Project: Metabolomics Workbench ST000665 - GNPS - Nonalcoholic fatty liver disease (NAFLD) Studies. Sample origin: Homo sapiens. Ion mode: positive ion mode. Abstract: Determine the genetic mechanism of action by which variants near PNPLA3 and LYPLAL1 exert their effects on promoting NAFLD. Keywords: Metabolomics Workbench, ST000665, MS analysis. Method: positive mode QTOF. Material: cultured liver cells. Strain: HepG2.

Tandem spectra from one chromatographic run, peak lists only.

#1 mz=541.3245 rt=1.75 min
541.328	100
339.286	20
413.738	13
414.232	13
496.326	11
184.073	9
104.106	8
313.273	7
421.179	7
240.099	6
457.210	6
321.202	6
504.288	5
481.178	5
264.056	5
457.195	5
437.276	5
327.202	4
181.021	4
314.280	4
203.045	3
89.061	3

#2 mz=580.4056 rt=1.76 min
522.356	100
184.073	43
504.343	3
520.266	2

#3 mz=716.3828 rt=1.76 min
522.351	100
716.387	24
184.072	22
439.346	5
288.288	4
656.293	3
429.265	2
596.277	2
699.393	2

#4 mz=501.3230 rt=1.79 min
501.326	100
122.071	35
380.259	28
195.034	7
126.038	3
307.210	2
499.685	1

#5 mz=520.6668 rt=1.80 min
461.252	100
184.073	62
502.328	28
457.203	23
460.252	22
104.107	20
504.350	11
277.217	11
461.283	9
310.277	9
475.223	9
105.110	9
313.266	8
314.274	7
325.285	7
146.983	7
518.326	7
478.330	7
288.292	6
503.375	6
502.359	6
172.038	6

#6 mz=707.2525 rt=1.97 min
427.011	100
707.249	94
647.452	23
445.018	19
324.907	12
513.218	10
232.980	7
293.173	4
319.195	3
259.167	3
342.921	3
648.435	3
689.238	2
260.170	2

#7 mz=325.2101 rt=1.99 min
325.211	100
220.089	12
191.085	11
192.093	9
221.095	4
219.081	4
105.070	3
307.144	3
307.196	3
281.129	3
202.075	3
219.117	2
229.102	2
204.096	2
193.100	1
280.096	1
203.087	1
297.167	1
167.086	1
247.123	1
219.131	1
189.067	1

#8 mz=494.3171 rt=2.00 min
195.036	100
494.323	27
116.967	13
282.279	7
300.291	4
184.074	4
134.979	3
477.324	2
339.295	2
453.294	2

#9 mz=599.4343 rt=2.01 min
319.194	100
599.432	53
337.205	10
282.278	3

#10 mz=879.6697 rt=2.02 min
599.431	100
319.195	71
819.398	17
861.539	8
819.437	7
611.422	6
337.213	5
331.196	3
549.317	3
300.297	3
879.665	3
510.359	3
819.543	3
184.070	2
611.363	2
610.411	2
608.393	2
587.429	2
861.484	2

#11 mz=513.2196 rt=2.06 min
513.222	100
232.982	19
184.073	12
186.077	10
495.352	9
185.076	8
319.195	8
250.994	4
104.109	3
148.889	3
494.352	2
319.235	2
187.078	2
125.001	2
105.111	2
328.298	1
146.875	1
195.037	1
319.330	1
86.096	1
317.325	1
495.384	1

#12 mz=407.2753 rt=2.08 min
149.023	100
325.211	33
407.276	28
167.038	24
279.157	17
325.228	7
223.063	7
389.282	6
307.191	6
319.196	5
279.181	5
121.028	5
298.086	4
71.087	4
59.062	3
113.135	3
390.099	3
325.178	3
322.275	3
223.050	2

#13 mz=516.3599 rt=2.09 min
516.363	100
457.283	54
217.017	25
456.312	15
322.274	14
419.367	12
457.220	9
104.108	7
481.357	7
333.292	6
499.329	6
413.267	5
413.296	4
399.314	4
131.007	4
327.292	4
457.316	3
322.326	2
100.112	2
120.090	2
161.016	2
122.068	1

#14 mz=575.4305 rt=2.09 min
575.426	100
307.192	92
325.208	21
515.238	17
319.197	8
195.037	7
532.332	5
381.312	4
557.362	4
473.266	4
283.278	4
515.195	3
185.074	2
100.111	2
533.338	2
513.267	2
455.122	2

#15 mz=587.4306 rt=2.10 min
319.194	100
587.432	69
195.035	11
307.193	11
337.205	8
259.066	3
393.303	3
423.168	3
527.201	2

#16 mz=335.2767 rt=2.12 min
335.277	100
256.973	5
318.271	5
261.236	4
317.279	3
99.065	3
195.037	3
300.273	2
149.028	1
81.070	1
310.227	1

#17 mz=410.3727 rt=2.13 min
410.372	100
59.063	62
149.023	53
393.225	10
167.033	7
261.153	7
279.154	6
351.260	4
351.243	4
113.132	4
309.194	3
195.044	2
115.074	2
369.211	2
393.329	2
352.252	2
57.071	2
307.181	2
97.065	1
100.111	1

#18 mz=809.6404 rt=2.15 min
510.355	100
541.237	10
792.482	8
184.074	7
497.284	6
791.495	4
480.314	4
481.296	3
481.352	3
750.536	3
352.330	3
481.389	2
750.437	2
749.367	2

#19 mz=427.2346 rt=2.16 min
307.194	100
427.234	42
293.179	39
367.217	25
325.205	13
232.989	3
311.186	3
308.204	2
100.113	2

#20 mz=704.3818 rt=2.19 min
510.352	100
704.388	27
184.072	18
316.322	8
644.219	4
492.349	4
389.059	4
195.033	4
371.049	4
646.400	3
687.467	3
659.422	2
104.108	2
687.402	2
508.757	2

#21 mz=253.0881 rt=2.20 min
195.036	100
116.968	71
59.063	44
253.092	9
134.977	6
88.937	3
152.990	2

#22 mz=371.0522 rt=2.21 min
195.036	100
336.331	62
329.000	45
116.967	41
59.062	27
268.263	27
355.069	14
353.041	12
318.320	12
192.888	11
178.163	11
268.957	11
232.986	10
313.178	9
311.008	9
313.156	6
83.087	4
71.097	4
134.973	4
59.068	4
55.056	4
114.952	4

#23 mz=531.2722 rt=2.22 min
531.274	100
119.085	53
275.277	9
263.129	7
397.202	7
133.064	6
411.178	6
274.271	5
473.242	4
235.149	4
307.125	3
261.109	2
243.103	2
337.112	2
411.166	2
91.053	2
471.233	2
157.106	2
135.085	2
111.042	2
237.163	2
207.103	2

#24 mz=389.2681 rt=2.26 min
195.035	100
116.967	31
371.053	19
389.266	8
149.022	5
134.977	5
348.250	3
329.235	3
152.988	3

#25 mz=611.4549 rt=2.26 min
295.193	100
551.430	78
313.203	20
611.456	11
355.217	9
569.441	4

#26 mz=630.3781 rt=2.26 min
630.375	100
531.272	15
489.355	10
302.304	6
301.211	5
119.085	5
302.214	5
100.112	5
397.201	3
263.128	2
612.355	2
571.297	2
447.305	1
351.228	1
351.250	1
411.181	1
352.249	1
133.066	1
532.330	1
518.991	1
307.115	1
628.352	1

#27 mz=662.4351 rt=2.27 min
662.434	100
346.213	37
345.209	34
602.451	26
184.073	21
363.221	3
406.237	3
601.442	2
316.321	2
364.227	1
521.373	1
405.226	1
317.325	1

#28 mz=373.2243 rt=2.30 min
295.196	100
264.240	41
246.233	34
338.276	32
356.291	30
313.208	28
338.312	15
355.280	13
245.218	13
338.264	10
284.252	9
355.212	8
284.272	7
283.272	7
116.968	7
67.057	6
164.150	5
69.072	5
59.063	4
212.203	4
163.147	3
148.124	3

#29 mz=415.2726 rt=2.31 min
295.194	100
355.216	20
313.205	19
397.309	3
373.227	2

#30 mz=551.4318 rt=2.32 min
295.193	100
551.430	67
313.206	21
491.225	12
534.291	6
491.279	6
498.233	5
490.227	4
351.234	3
491.197	2

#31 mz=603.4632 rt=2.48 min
321.210	100
603.462	45
339.221	17

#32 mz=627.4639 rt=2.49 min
345.209	100
627.462	56
363.224	5
321.211	4
486.257	2

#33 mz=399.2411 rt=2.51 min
287.201	100
321.209	62
296.294	48
381.313	39
251.179	16
217.014	15
381.249	14
157.098	14
269.188	12
363.300	12
353.319	12
271.199	10
351.338	10
321.230	9
199.073	9
59.063	9
382.306	8
354.339	8
339.206	8
325.178	7
229.170	7
199.168	6

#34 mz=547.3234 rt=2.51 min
488.283	100
487.279	19
104.109	14
342.309	9
146.983	7
105.112	4
341.306	3
444.260	2
86.098	2

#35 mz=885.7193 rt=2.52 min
603.465	100
321.210	52
885.713	21
339.221	8
825.511	2

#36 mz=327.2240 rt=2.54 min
327.225	100
152.059	2
62.062	1
98.979	1
215.025	1
270.222	1
310.280	1
59.065	1
206.933	1
168.057	1
119.084	1
227.092	1

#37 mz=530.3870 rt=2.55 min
471.304	100
122.071	55
409.295	48
123.074	16
408.295	14
427.278	13
104.108	12
341.304	10
161.018	8
126.036	5
347.316	4
487.285	3
131.008	2
528.678	2
184.075	2
86.097	2

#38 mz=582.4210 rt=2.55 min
524.370	100
300.290	23
184.074	13
582.425	9
506.359	7
104.108	4

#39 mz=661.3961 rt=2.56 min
321.210	100
603.459	65
520.271	59
661.398	51
489.744	40
601.302	21
459.219	17
378.240	12
643.299	11
524.361	11
638.206	10
339.214	10
184.076	9
428.239	9
379.252	8
601.247	7
644.409	6
563.323	6
520.377	6
379.279	5
600.266	5
62.061	4

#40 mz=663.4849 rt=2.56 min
321.211	100
603.466	87
339.221	15
381.233	7
522.323	4

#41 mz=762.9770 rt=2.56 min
524.368	100
762.979	21
184.073	9
506.357	7
703.449	6
582.233	5
613.224	5
600.241	4
702.429	4
525.390	3
482.326	3
557.188	2
459.214	2
613.241	2
744.528	2

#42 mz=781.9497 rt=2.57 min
781.953	100
720.901	51
482.327	22
751.423	20
524.363	14
723.493	8
104.107	5
721.963	4
572.260	4
721.403	4
341.306	4
459.216	3
638.233	3
599.421	3
184.072	3
421.266	3
520.295	2
506.360	2
669.202	2
520.280	1
504.293	1
482.352	1

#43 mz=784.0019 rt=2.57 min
524.368	100
783.997	39
600.428	19
725.426	14
184.075	13
506.375	12
501.805	12
724.387	11
724.469	7
722.939	7
723.452	5
104.108	5
506.361	4
501.291	4
501.309	4
601.458	3
724.495	3
501.331	2

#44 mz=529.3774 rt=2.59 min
408.293	100
122.072	98
126.038	9
81.047	3
527.668	2

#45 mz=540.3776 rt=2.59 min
540.376	100
482.320	40
327.202	25
523.414	17
341.310	12
59.063	12
133.086	8
464.307	5
177.113	5
480.196	4
89.062	3
522.353	3
372.976	3
481.236	3
221.132	2
341.291	2
464.327	2
408.289	2
419.150	1
184.078	1
327.237	1
498.205	1

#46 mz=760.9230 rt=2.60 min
184.073	100
760.924	37
701.422	18
730.393	13
742.470	10
742.519	10
701.380	5
583.497	5
520.283	5
509.299	5
504.311	5
701.450	3
678.327	3
678.371	3
701.439	2

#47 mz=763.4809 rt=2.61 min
524.369	100
745.516	75
184.074	50
703.420	50
525.376	49
659.424	48
703.446	30
727.473	21
659.447	20
703.503	19
316.335	16
481.210	11
745.571	11
702.430	11
524.334	10
578.531	10
570.369	10
433.243	8
746.461	8
745.474	8
185.075	8
703.311	8

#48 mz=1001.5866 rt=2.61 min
1001.579	100
940.533	17
879.478	13
897.489	4
520.277	3
958.539	3
613.221	2
983.594	2
915.503	1
482.323	1
922.526	1
941.641	1
582.214	1
341.300	1
459.217	1
983.561	1

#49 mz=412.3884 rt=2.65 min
412.388	100
59.063	60
218.022	47
217.019	44
316.322	43
353.264	31
100.112	24
232.983	11
293.009	8
371.226	8
394.323	7
327.226	7
395.391	6
250.994	5
395.310	4
395.224	4
256.220	4
395.283	4
150.025	4
354.274	4
149.022	4
377.274	3

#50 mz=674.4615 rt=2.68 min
674.458	100
545.307	71
527.297	52
323.184	43
489.245	36
601.369	33
267.122	29
471.234	27
433.183	26
415.174	26
657.431	18
583.357	8
639.421	6
379.249	6
533.380	4
219.173	3
163.110	2

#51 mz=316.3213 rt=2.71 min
316.321	100
106.087	23
88.077	17
70.067	10
57.073	9
298.311	9
71.088	6
85.103	4
272.296	1

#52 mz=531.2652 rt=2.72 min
122.073	100
410.299	96
119.085	38
123.074	26
409.297	25
488.276	24
410.320	23
201.046	20
124.081	12
133.066	12
127.036	9
81.048	7
397.208	7
128.038	6
470.275	5
243.103	5
195.040	5
217.015	4
488.245	4
184.074	3

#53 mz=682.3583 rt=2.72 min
682.358	100
637.296	18
581.242	16
525.190	2
184.074	2
337.021	2
469.129	1
680.168	1
659.327	1
622.039	1
317.325	1
352.310	1
622.326	1
622.376	1
525.177	1
491.850	1
185.076	1
393.092	1

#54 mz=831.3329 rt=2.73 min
195.036	100
831.333	95
813.532	34
184.073	14
795.523	11
116.967	6
654.489	5
672.487	3
636.462	3
690.518	2

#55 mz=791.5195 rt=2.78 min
773.545	100
184.073	46
755.527	23
632.494	8
185.077	7
614.480	5
650.499	4
316.321	4
461.265	4
731.407	3
731.437	3
317.325	2
737.487	2
482.318	2

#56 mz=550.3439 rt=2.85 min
409.330	100
184.073	68
430.235	29
532.367	16
104.105	15
533.279	14
490.249	10
429.221	8
195.036	6
429.234	5
367.321	4
532.396	4
166.061	4
430.261	4
356.349	3
507.225	3
491.316	3
416.151	3
258.104	3
86.095	3
125.001	3
347.221	3

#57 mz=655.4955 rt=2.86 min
347.225	100
655.495	50
638.305	19
365.237	7
582.247	6

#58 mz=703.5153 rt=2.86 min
703.515	100
347.226	23
321.210	11
395.249	4
643.490	4
184.072	2
339.222	2
701.252	1
365.244	1
395.182	1
395.067	1
509.384	1
509.361	1
668.470	1
541.258	1
509.306	1

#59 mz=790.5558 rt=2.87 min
772.539	100
184.073	49
754.531	19
631.488	11
613.480	5
587.463	4
185.076	3
259.165	3
381.310	3
736.501	3
613.457	2
399.322	2
732.582	2
433.221	2
434.225	2

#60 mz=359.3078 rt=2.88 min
342.096	100
267.258	40
341.294	30
359.311	23
342.222	19
342.289	14
249.273	8
95.088	7
136.933	7
299.274	7
135.114	6
136.121	4
299.011	4
299.033	4
249.247	3
68.083	2
266.259	2

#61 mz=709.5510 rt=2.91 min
353.250	100
379.283	58
427.013	4

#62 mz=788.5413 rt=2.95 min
788.531	100
770.524	19
184.073	14
629.476	5
647.484	3
752.488	3
611.468	2
752.516	1
432.218	1
728.467	1
321.206	1

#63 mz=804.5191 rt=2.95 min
804.530	100
786.525	12
184.073	11
768.509	4
450.294	2
478.327	2
645.468	2
663.476	1
627.466	1
339.284	1
313.270	1
768.460	1
416.217	1
357.300	1
609.460	1
374.317	1
714.466	1
